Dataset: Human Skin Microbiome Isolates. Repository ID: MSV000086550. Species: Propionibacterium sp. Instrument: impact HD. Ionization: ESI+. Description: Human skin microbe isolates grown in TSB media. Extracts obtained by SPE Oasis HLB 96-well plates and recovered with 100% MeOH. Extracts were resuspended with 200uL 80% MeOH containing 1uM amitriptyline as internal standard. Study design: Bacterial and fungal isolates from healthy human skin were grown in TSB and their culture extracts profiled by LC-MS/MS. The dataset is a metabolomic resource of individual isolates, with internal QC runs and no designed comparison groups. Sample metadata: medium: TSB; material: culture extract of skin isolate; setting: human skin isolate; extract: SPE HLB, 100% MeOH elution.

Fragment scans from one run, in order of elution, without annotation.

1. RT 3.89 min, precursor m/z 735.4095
Mass = 70.030 86.027 86.064 120.053 155.057 169.111 171.054 188.082 189.066 190.069 227.085 229.138 263.124 601.340 622.027 644.012 680.402 735.409
norm. int. = 0.11 0.10 0.13 0.10 0.08 0.08 0.09 0.07 1.00 0.11 0.07 0.08 0.13 0.06 0.06 0.14 0.07 0.14

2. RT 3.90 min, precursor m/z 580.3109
Mass = 70.030 86.064 110.042 116.042 120.053 129.075 136.051 166.064 169.111 171.053 197.109 226.137 263.124 264.130 266.148 326.161 377.184 577.334
norm. int. = 0.35 0.20 0.34 0.09 0.11 0.30 0.12 0.13 0.32 0.11 0.18 0.27 1.00 0.10 0.15 0.13 0.09 0.15

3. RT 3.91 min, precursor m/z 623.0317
Mass = 189.066 289.929 290.914 329.948 331.944 351.952 353.947 393.964 413.971 415.967 455.983 457.978 475.990 477.985 540.004 541.006 558.015 623.032
norm. int. = 0.07 0.08 0.06 0.05 0.14 0.10 0.05 0.25 0.16 0.15 0.23 0.07 0.25 0.40 1.00 0.11 0.36 0.85

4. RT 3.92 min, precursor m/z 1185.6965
Mass = 284.183 318.134 360.184 431.224 488.248 573.338 601.334 602.341 714.424 789.419 790.419 827.504 884.530 885.536 997.616 998.618 999.612 1185.696
norm. int. = 0.11 0.11 0.13 0.15 0.14 0.21 0.49 0.12 0.19 0.67 0.27 0.19 0.19 0.11 0.48 0.30 0.11 1.00

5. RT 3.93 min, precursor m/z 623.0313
Mass = 189.067 269.924 289.931 290.915 331.942 351.951 353.946 393.963 413.970 415.965 455.982 457.978 475.989 477.985 540.004 541.007 558.015 623.031
norm. int. = 0.08 0.05 0.06 0.05 0.13 0.09 0.05 0.24 0.17 0.14 0.22 0.08 0.24 0.39 1.00 0.10 0.33 0.84

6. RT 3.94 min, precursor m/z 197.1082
Mass = 70.030 72.046 98.030 98.945 115.026 116.958 124.085 124.992 125.091 134.971 137.047 141.114 153.043 154.050 155.057 165.011 169.110 197.110
norm. int. = 0.35 0.19 0.47 0.15 0.06 0.12 0.35 0.07 0.05 0.05 0.06 0.07 0.20 1.00 0.08 0.05 0.24 0.20

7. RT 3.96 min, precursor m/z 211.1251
Mass = 70.030 72.009 86.064 91.022 98.029 114.063 122.995 127.058 130.976 138.101 148.989 153.040 154.049 155.056 155.131 166.100 183.127 211.125
norm. int. = 0.73 0.23 0.35 0.08 1.00 0.50 0.09 0.08 0.09 0.73 0.10 0.10 0.81 0.11 0.17 0.11 0.37 0.77

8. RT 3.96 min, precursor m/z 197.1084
Mass = 70.030 98.029 98.945 100.045 116.959 122.054 124.085 137.046 141.112 150.945 152.086 153.045 154.049 155.006 155.055 169.111 195.093 197.109
norm. int. = 0.49 0.45 0.26 0.13 0.05 0.05 0.31 0.08 0.12 0.06 0.06 0.11 1.00 0.05 0.07 0.32 0.06 0.40

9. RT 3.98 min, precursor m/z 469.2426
Mass = 70.030 84.012 84.048 102.025 110.042 115.058 120.052 129.076 136.048 166.064 169.111 217.114 226.138 231.107 245.112 254.134 263.124 266.149
norm. int. = 0.72 0.27 0.53 0.26 0.51 0.25 0.73 0.94 0.54 0.22 0.37 0.24 0.60 0.57 0.25 0.33 1.00 0.36

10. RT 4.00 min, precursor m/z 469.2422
Mass = 70.030 84.012 84.048 102.025 110.042 120.052 129.076 136.050 159.054 169.111 217.114 226.137 231.108 245.114 254.136 263.123 266.146 389.212
norm. int. = 1.00 0.19 0.43 0.25 0.65 0.78 0.95 0.74 0.19 0.31 0.25 0.71 0.42 0.18 0.22 0.82 0.43 0.23

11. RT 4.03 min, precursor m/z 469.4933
Mass = 70.029 84.012 84.049 102.024 110.041 115.058 120.052 129.075 136.050 169.111 217.115 226.138 231.106 263.124 264.128 266.145 340.657 389.213
norm. int. = 0.75 0.21 0.59 0.22 0.40 0.24 0.50 0.78 0.74 0.39 0.32 0.43 0.30 1.00 0.26 0.39 0.23 0.22

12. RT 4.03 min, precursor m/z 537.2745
Mass = 70.030 84.048 86.028 86.064 120.054 129.076 136.050 169.111 181.076 197.108 217.117 226.138 245.113 258.128 263.123 264.127 389.179 535.321
norm. int. = 0.31 0.21 0.14 0.14 0.28 0.58 0.23 0.33 0.12 0.17 0.20 0.27 0.13 0.12 1.00 0.17 0.15 0.19

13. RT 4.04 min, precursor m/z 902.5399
Mass = 86.064 120.054 171.055 228.117 239.159 279.157 313.211 318.134 319.138 341.207 352.248 426.301 427.305 449.234 450.238 454.295 562.320 902.541
norm. int. = 0.05 0.07 0.18 0.07 0.09 0.17 0.09 0.19 0.04 0.22 0.04 0.18 0.05 1.00 0.29 0.10 0.05 0.26

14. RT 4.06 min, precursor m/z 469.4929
Mass = 70.030 84.011 84.048 110.041 115.058 120.053 129.075 136.050 166.062 169.111 211.125 217.115 226.136 231.108 254.135 263.124 266.145 326.160
norm. int. = 0.48 0.16 0.55 0.55 0.31 0.54 0.85 0.60 0.25 0.40 0.16 0.42 0.59 0.45 0.18 1.00 0.36 0.16

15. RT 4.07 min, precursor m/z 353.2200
Mass = 70.030 84.049 110.043 120.052 129.076 130.974 136.051 148.988 159.094 185.113 188.062 203.087 235.152 259.155 310.261 335.208 351.204 353.220
norm. int. = 0.15 0.11 0.19 0.09 0.09 0.14 0.09 0.07 0.09 0.11 0.11 0.27 0.23 0.33 0.08 0.20 0.34 1.00

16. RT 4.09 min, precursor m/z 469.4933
Mass = 70.030 84.048 102.025 110.043 115.058 116.043 120.053 129.075 136.049 169.111 217.115 226.137 231.107 254.133 263.124 264.128 266.147 389.209
norm. int. = 0.62 0.54 0.29 0.53 0.36 0.20 0.44 0.89 0.77 0.59 0.53 0.52 0.40 0.23 1.00 0.23 0.33 0.31

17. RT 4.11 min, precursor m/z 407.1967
Mass = 70.030 84.047 103.027 110.041 120.054 129.075 136.050 143.092 211.123 226.134 263.066 281.081 308.112 351.132 352.137 405.213 405.252 407.197
norm. int. = 0.04 0.03 0.02 0.06 0.08 0.05 0.03 0.02 0.02 0.03 0.09 0.02 0.02 0.14 0.04 0.03 0.03 1.00

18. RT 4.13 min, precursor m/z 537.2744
Mass = 70.030 84.047 86.063 110.042 115.058 116.043 120.052 129.076 136.050 169.111 197.109 217.115 226.138 229.137 245.113 263.124 326.162 535.314
norm. int. = 0.23 0.16 0.15 0.13 0.13 0.19 0.21 0.36 0.25 0.26 0.19 0.17 0.27 0.12 0.12 1.00 0.11 0.13

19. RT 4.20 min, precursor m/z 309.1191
Mass = 70.031 81.037 93.040 95.015 103.023 105.040 107.054 110.042 113.029 123.054 130.977 148.987 149.036 163.051 171.054 205.019 235.101 309.118
norm. int. = 0.06 0.09 0.09 0.06 0.08 0.05 0.09 0.21 0.09 0.07 0.13 0.11 0.06 0.08 0.05 0.17 0.05 1.00

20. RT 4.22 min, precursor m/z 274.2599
Mass = 70.030 84.048 88.044 89.049 93.040 102.061 106.058 110.042 130.975 133.075 148.986 191.067 203.064 230.234 256.248 257.087 274.260
norm. int. = 0.07 0.03 0.09 0.02 0.02 0.06 0.08 0.04 0.03 0.02 0.04 0.03 0.03 0.04 0.16 0.02 1.00

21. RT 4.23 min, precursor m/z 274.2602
Mass = 81.035 84.046 88.044 91.022 95.054 98.945 106.056 110.040 117.044 131.058 148.989 155.060 191.065 230.232 235.153 256.248 257.253 274.260
norm. int. = 0.03 0.03 0.15 0.04 0.03 0.03 0.09 0.04 0.03 0.03 0.03 0.02 0.04 0.06 0.04 0.22 0.03 1.00

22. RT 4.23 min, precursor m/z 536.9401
Mass = 70.030 84.047 115.058 116.042 120.053 129.075 136.050 166.066 169.111 197.109 226.139 245.111 263.124 264.128 326.161 389.182 389.204 535.321
norm. int. = 0.27 0.18 0.17 0.18 0.28 0.40 0.30 0.19 0.30 0.20 0.39 0.21 1.00 0.19 0.16 0.17 0.17 0.20

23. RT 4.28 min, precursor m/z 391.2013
Mass = 70.029 84.047 86.063 105.039 110.042 115.059 120.052 129.076 136.050 148.990 166.996 177.104 181.078 197.108 209.045 373.171 389.212 391.201
norm. int. = 0.03 0.03 0.03 0.04 0.04 0.03 0.07 0.02 0.04 0.03 0.02 0.02 0.02 0.03 0.03 0.02 0.12 1.00

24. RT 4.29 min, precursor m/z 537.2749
Mass = 70.030 84.047 86.064 120.055 129.076 136.051 169.111 197.107 217.113 226.137 240.119 245.114 263.123 264.127 326.164 389.180 389.210 535.321
norm. int. = 0.36 0.23 0.23 0.24 0.55 0.21 0.40 0.15 0.19 0.47 0.22 0.19 1.00 0.16 0.15 0.17 0.14 0.20

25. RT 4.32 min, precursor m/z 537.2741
Mass = 70.030 84.048 115.057 116.042 120.051 127.058 129.075 136.050 166.063 169.110 197.108 217.114 226.137 245.114 263.125 264.125 326.163 535.321
norm. int. = 0.39 0.29 0.13 0.14 0.19 0.13 0.51 0.26 0.15 0.21 0.19 0.25 0.28 0.14 1.00 0.22 0.14 0.24

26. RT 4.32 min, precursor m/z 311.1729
Mass = 83.016 111.015 121.075 130.975 135.017 153.030 163.089 181.101 191.085 209.099 210.102 237.096 309.117
norm. int. = 0.04 0.08 0.04 0.05 0.05 0.21 0.06 0.07 0.09 1.00 0.12 0.08 0.07

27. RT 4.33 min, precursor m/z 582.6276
Mass = 70.030 86.064 110.042 115.058 120.052 127.059 129.075 136.050 166.064 169.110 197.108 226.139 263.124 264.126 266.146 327.170 579.346 580.352
norm. int. = 0.24 0.24 0.24 0.13 0.17 0.14 0.38 0.17 0.23 0.46 0.14 0.29 1.00 0.12 0.12 0.13 0.14 0.14

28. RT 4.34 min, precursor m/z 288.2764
Mass = 70.031 84.049 85.068 86.028 88.043 91.022 106.058 110.042 111.997 113.032 119.056 130.974 157.082 166.997 174.992 270.267 288.276
norm. int. = 0.07 0.05 0.03 0.02 0.22 0.03 0.38 0.06 0.02 0.02 0.03 0.04 0.02 0.04 0.05 0.04 1.00

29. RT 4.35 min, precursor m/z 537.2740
Mass = 70.030 84.048 110.042 115.058 116.042 120.053 127.059 129.075 136.050 169.111 197.106 217.112 226.137 240.116 245.112 263.123 389.176 535.314
norm. int. = 0.56 0.18 0.21 0.29 0.19 0.23 0.16 0.48 0.37 0.31 0.17 0.17 0.45 0.19 0.18 1.00 0.29 0.21

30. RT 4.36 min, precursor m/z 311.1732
Mass = 81.035 95.054 103.024 125.032 133.073 153.033 163.089 167.036 181.101 185.048 191.087 207.025 209.098 266.115 280.019 295.046 298.035 309.119
norm. int. = 0.09 0.12 0.09 0.10 0.10 0.14 0.09 0.10 0.11 0.26 0.14 0.11 0.71 0.10 0.16 1.00 0.51 0.10

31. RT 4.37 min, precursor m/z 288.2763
Mass = 70.031 84.048 88.043 95.055 106.057 107.060 110.041 113.031 130.975 148.990 150.067 157.075 270.266 288.278
norm. int. = 0.04 0.06 0.22 0.07 0.38 0.05 0.13 0.09 0.09 0.04 0.05 0.04 0.04 1.00

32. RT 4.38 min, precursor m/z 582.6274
Mass = 70.030 86.063 110.043 115.058 116.043 120.053 127.059 129.076 136.049 169.111 171.056 197.108 226.139 263.124 264.126 266.143 326.160 377.184
norm. int. = 0.33 0.14 0.18 0.12 0.12 0.15 0.13 0.40 0.25 0.24 0.17 0.13 0.21 1.00 0.13 0.18 0.18 0.13

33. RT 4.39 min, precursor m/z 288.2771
Mass = 70.027 84.048 88.043 98.942 106.056 110.042 134.968 137.071 148.989 152.941 175.007 187.002 288.276
norm. int. = 0.04 0.09 0.18 0.04 0.30 0.15 0.04 0.05 0.10 0.04 0.04 0.04 1.00

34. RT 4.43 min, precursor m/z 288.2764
Mass = 70.029 84.048 88.045 95.054 103.021 106.058 110.041 113.030 120.052 121.072 130.977 133.073 145.027 148.989 270.264 288.277
norm. int. = 0.06 0.07 0.07 0.04 0.05 0.08 0.08 0.04 0.11 0.04 0.07 0.04 0.04 0.04 0.14 1.00

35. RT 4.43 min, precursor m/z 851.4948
Mass = 70.031 86.064 168.995 169.110 171.053 183.127 197.110 211.126 231.152 324.213 338.124 409.204 437.198 438.199 441.301 550.282 644.007 848.400
norm. int. = 0.13 0.29 0.13 0.38 0.13 0.22 0.17 0.19 0.60 0.13 0.33 0.26 1.00 0.13 0.24 0.26 0.29 0.15

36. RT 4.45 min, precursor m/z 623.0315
Mass = 269.923 287.933 289.931 290.914 331.943 351.950 373.956 393.963 413.970 415.965 455.982 457.979 475.989 477.985 540.004 541.006 558.016 623.031
norm. int. = 0.06 0.05 0.09 0.05 0.14 0.10 0.06 0.25 0.17 0.15 0.20 0.07 0.24 0.39 1.00 0.11 0.34 0.83

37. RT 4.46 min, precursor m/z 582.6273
Mass = 70.030 86.064 110.042 120.052 127.059 129.075 169.111 197.110 226.138 263.125 266.146 283.005 299.247 326.160 377.182 526.242 558.015 579.348
norm. int. = 0.37 0.22 0.43 0.19 0.14 0.29 0.25 0.16 0.16 1.00 0.19 0.23 0.20 0.14 0.16 0.16 0.15 0.18

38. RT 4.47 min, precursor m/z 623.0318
Mass = 269.923 287.934 289.930 331.943 351.951 353.946 373.956 393.963 413.970 415.966 455.982 457.979 475.989 477.985 540.004 541.005 558.015 623.032
norm. int. = 0.05 0.05 0.08 0.13 0.09 0.06 0.05 0.23 0.16 0.14 0.19 0.07 0.23 0.36 1.00 0.09 0.31 0.80

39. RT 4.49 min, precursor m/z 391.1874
Mass = 120.053 129.076 147.090 154.990 197.109 211.060 227.058 316.984 318.122 319.121 335.122 359.158 360.164 374.184 375.186 376.183 389.215 391.188
norm. int. = 0.07 0.20 0.08 0.14 0.10 0.31 0.11 0.07 0.17 0.09 0.26 0.59 0.13 1.00 0.29 0.12 0.14 0.96

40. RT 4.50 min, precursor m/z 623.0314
Mass = 269.921 289.930 291.926 331.943 351.950 353.946 373.957 393.963 413.970 415.965 455.982 457.977 475.989 477.985 540.003 541.006 558.015 623.031
norm. int. = 0.05 0.08 0.05 0.14 0.09 0.05 0.05 0.24 0.15 0.14 0.21 0.07 0.24 0.38 1.00 0.08 0.31 0.82

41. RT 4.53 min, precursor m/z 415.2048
Mass = 91.022 107.056 119.058 120.061 135.054
norm. int. = 0.06 0.11 1.00 0.13 0.13

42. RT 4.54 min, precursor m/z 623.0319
Mass = 287.935 289.930 290.915 331.944 351.949 353.947 373.954 393.963 413.971 415.966 455.982 457.978 475.989 477.985 540.004 541.006 558.015 623.031
norm. int. = 0.05 0.07 0.04 0.12 0.08 0.04 0.04 0.25 0.14 0.14 0.21 0.06 0.22 0.35 1.00 0.09 0.29 0.87

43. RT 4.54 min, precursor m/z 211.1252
Mass = 70.031 71.034 72.011 86.064 98.029 102.993 111.999 114.063 125.044 126.052 130.975 138.102 153.042 154.049 155.054 155.131 183.126 211.126
norm. int. = 0.49 0.06 0.11 0.21 0.76 0.07 0.07 0.31 0.08 0.10 0.07 0.60 0.17 1.00 0.15 0.15 0.33 0.63

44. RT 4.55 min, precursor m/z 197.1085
Mass = 70.030 72.045 95.018 98.029 98.945 100.045 111.999 116.954 121.002 124.084 124.993 134.035 137.042 141.115 153.041 154.049 169.113 197.107
norm. int. = 0.46 0.11 0.17 0.37 0.11 0.15 0.08 0.06 0.08 0.34 0.06 0.05 0.08 0.11 0.14 1.00 0.30 0.24

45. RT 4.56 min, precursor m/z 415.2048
Mass = 91.022 107.056 119.057 120.061 135.054
norm. int. = 0.06 0.10 1.00 0.14 0.16

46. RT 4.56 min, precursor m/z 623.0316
Mass = 269.923 289.930 329.947 331.943 333.939 351.951 353.945 393.963 413.969 415.966 455.982 457.977 475.989 477.985 540.003 541.006 558.015 623.031
norm. int. = 0.04 0.07 0.04 0.12 0.04 0.09 0.04 0.23 0.15 0.12 0.19 0.06 0.21 0.37 1.00 0.09 0.30 0.84

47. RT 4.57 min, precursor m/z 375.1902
Mass = 154.992 179.031 195.063 211.060 302.121 319.125 343.163 344.166 358.187 359.190 360.188 375.190
norm. int. = 0.05 0.08 0.05 0.19 0.06 0.10 0.63 0.17 1.00 0.28 0.06 0.95

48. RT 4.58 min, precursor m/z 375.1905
Mass = 154.992 179.031 195.064 211.060 287.098 302.121 319.125 343.163 344.166 345.163 358.187 359.190 360.187 375.190
norm. int. = 0.05 0.11 0.05 0.19 0.05 0.08 0.11 0.73 0.20 0.05 1.00 0.28 0.07 0.91

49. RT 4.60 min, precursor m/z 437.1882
Mass = 129.075 375.189 397.173 398.177 399.174 415.185 416.187 437.187
norm. int. = 0.04 0.05 1.00 0.25 0.05 0.21 0.05 0.24

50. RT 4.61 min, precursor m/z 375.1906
Mass = 154.992 179.031 195.063 211.060 287.097 302.121 319.125 343.163 344.167 345.164 358.187 359.190 360.188 375.190
norm. int. = 0.05 0.11 0.06 0.18 0.04 0.07 0.10 0.76 0.20 0.05 1.00 0.29 0.06 0.89

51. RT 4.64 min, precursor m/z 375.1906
Mass = 130.976 138.996 154.993 179.030 195.065 211.061 287.100 302.120 319.126 343.163 344.167 345.159 358.187 359.190 360.184 375.190
norm. int. = 0.06 0.04 0.06 0.08 0.07 0.23 0.06 0.08 0.09 0.89 0.22 0.04 1.00 0.32 0.06 0.99

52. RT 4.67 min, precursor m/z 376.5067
Mass = 84.047 110.041 112.962 120.053 129.075 130.975 148.988 167.000 211.061 223.028 224.033 226.135 261.137 319.121 343.163 358.184 359.142 359.185
norm. int. = 0.19 0.16 0.15 0.19 0.32 0.32 0.41 0.11 0.18 0.17 0.08 0.10 0.08 0.09 0.52 1.00 0.08 0.20

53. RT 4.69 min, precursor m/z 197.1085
Mass = 70.030 72.047 91.021 98.028 98.944 100.045 105.003 111.997 116.958 119.022 124.084 141.114 153.042 154.050 155.052 169.111 195.092 197.108
norm. int. = 0.63 0.08 0.11 0.56 0.07 0.09 0.33 0.11 0.13 0.12 0.48 0.07 0.21 1.00 0.06 0.19 0.08 0.19

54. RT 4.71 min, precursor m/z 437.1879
Mass = 70.031 84.048 102.023 110.042 116.043 120.052 129.075 130.974 136.050 169.111 181.111 183.129 226.137 229.141 245.109 274.140 326.195 437.187
norm. int. = 0.25 0.15 0.09 0.39 0.08 0.25 0.21 0.08 0.14 0.08 0.07 0.22 0.09 0.11 0.09 0.09 0.10 1.00

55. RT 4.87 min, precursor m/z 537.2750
Mass = 70.030 84.047 120.052 129.076 136.049 166.062 169.111 181.077 197.109 217.114 226.136 240.119 263.124 264.131 443.177 461.183 462.186 479.192
norm. int. = 0.25 0.14 0.18 0.26 0.12 0.13 0.27 0.13 0.14 0.15 0.18 0.12 0.48 0.17 0.20 1.00 0.30 0.30

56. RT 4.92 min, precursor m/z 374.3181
Mass = 112.962 130.975 148.990 166.997 223.030 245.131 255.217 256.220
norm. int. = 0.04 0.13 0.09 0.06 0.07 0.04 1.00 0.19

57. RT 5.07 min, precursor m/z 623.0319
Mass = 287.935 289.930 331.943 333.939 351.950 353.946 373.955 393.963 413.970 415.966 455.983 457.978 475.990 477.984 540.003 541.006 558.015 623.032
norm. int. = 0.05 0.08 0.12 0.05 0.09 0.05 0.05 0.23 0.15 0.15 0.19 0.06 0.20 0.35 1.00 0.09 0.31 0.84

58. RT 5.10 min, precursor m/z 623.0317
Mass = 269.922 289.930 290.915 331.943 351.951 353.947 373.956 393.963 413.970 415.967 455.982 457.978 475.990 477.985 540.004 541.005 558.015 623.031
norm. int. = 0.05 0.07 0.05 0.14 0.09 0.05 0.05 0.26 0.16 0.16 0.19 0.07 0.27 0.40 1.00 0.09 0.37 0.84

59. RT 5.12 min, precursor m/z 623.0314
Mass = 289.929 290.914 331.943 351.950 353.946 373.956 393.962 395.958 413.970 415.966 455.982 457.978 475.989 477.986 540.003 541.004 558.014 623.032
norm. int. = 0.09 0.06 0.15 0.11 0.05 0.06 0.28 0.05 0.17 0.14 0.21 0.07 0.26 0.41 1.00 0.09 0.35 0.88

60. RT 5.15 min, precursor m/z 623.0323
Mass = 269.922 287.935 289.931 331.944 333.938 351.952 373.956 393.964 413.970 415.965 455.982 457.977 475.989 477.985 540.004 541.007 558.014 623.031
norm. int. = 0.05 0.05 0.09 0.15 0.05 0.10 0.07 0.26 0.17 0.15 0.22 0.07 0.23 0.40 1.00 0.10 0.33 0.80
